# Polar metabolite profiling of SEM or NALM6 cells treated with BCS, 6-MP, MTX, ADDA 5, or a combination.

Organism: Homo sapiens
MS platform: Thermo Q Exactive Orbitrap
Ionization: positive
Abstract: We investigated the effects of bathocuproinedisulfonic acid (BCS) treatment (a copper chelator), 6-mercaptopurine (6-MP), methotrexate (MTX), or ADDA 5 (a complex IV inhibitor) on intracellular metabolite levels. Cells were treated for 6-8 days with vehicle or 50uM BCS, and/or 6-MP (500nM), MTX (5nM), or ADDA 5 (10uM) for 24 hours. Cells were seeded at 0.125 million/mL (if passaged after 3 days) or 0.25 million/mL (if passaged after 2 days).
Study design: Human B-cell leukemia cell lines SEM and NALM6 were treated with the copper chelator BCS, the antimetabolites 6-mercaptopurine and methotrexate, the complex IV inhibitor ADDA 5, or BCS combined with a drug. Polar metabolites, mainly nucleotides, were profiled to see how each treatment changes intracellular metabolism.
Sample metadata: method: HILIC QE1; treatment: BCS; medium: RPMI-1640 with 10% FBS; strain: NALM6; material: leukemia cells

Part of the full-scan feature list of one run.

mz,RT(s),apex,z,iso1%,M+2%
285.053,209,7.7e5,-,-,-
324.017,209,7.3e5,-,-,-
359.054,209,2.9e5,-,-,-
230.065,209,2.6e5,-,-,-
215.091,209,2.2e5,-,-,-
172.079,209,1.8e5,-,-,-
216.100,209,1.4e5,-,-,-
127.050,209,1.4e5,-,-,-
270.096,211,4.6e5,-,-,-
229.081,211,3.6e5,-,-,-
333.334,211,3.4e5,-,-,-
233.113,211,2.8e5,-,-,-
378.075,211,1.4e5,-,-,-
157.133,211,1.1e5,-,-,-
342.027,212,5.7e5,-,-,-
257.090,212,5.6e5,-,-,-
260.076,212,3.5e5,-,-,-
446.003,212,3.3e5,-,-,-
211.071,212,1.9e5,-,-,-
306.006,212,1.5e5,-,-,-
128.034,212,1.4e5,-,-,-
252.107,214,2.0e5,-,-,-
561.073,214,1.5e5,-,-,-
417.997,214,1.3e5,-,-,-
274.091,214,1.2e5,-,-,-
315.118,215,6.2e5,-,-,-
381.170,215,3.4e5,-,-,-
540.036,215,3.1e5,-,-,-
276.071,215,2.6e5,-,-,-
361.123,215,2.2e5,-,-,-
259.128,215,2.1e5,-,-,-
200.091,215,2.1e5,-,-,-
138.091,215,1.2e5,-,-,-
316.102,215,1.2e5,-,-,-
154.049,217,4.7e5,-,-,-
140.034,217,4.3e5,-,-,-
114.055,217,3.4e5,-,-,-
338.034,217,2.9e5,-,-,-
356.108,217,1.8e5,-,-,-
269.076,217,1.3e5,-,-,-
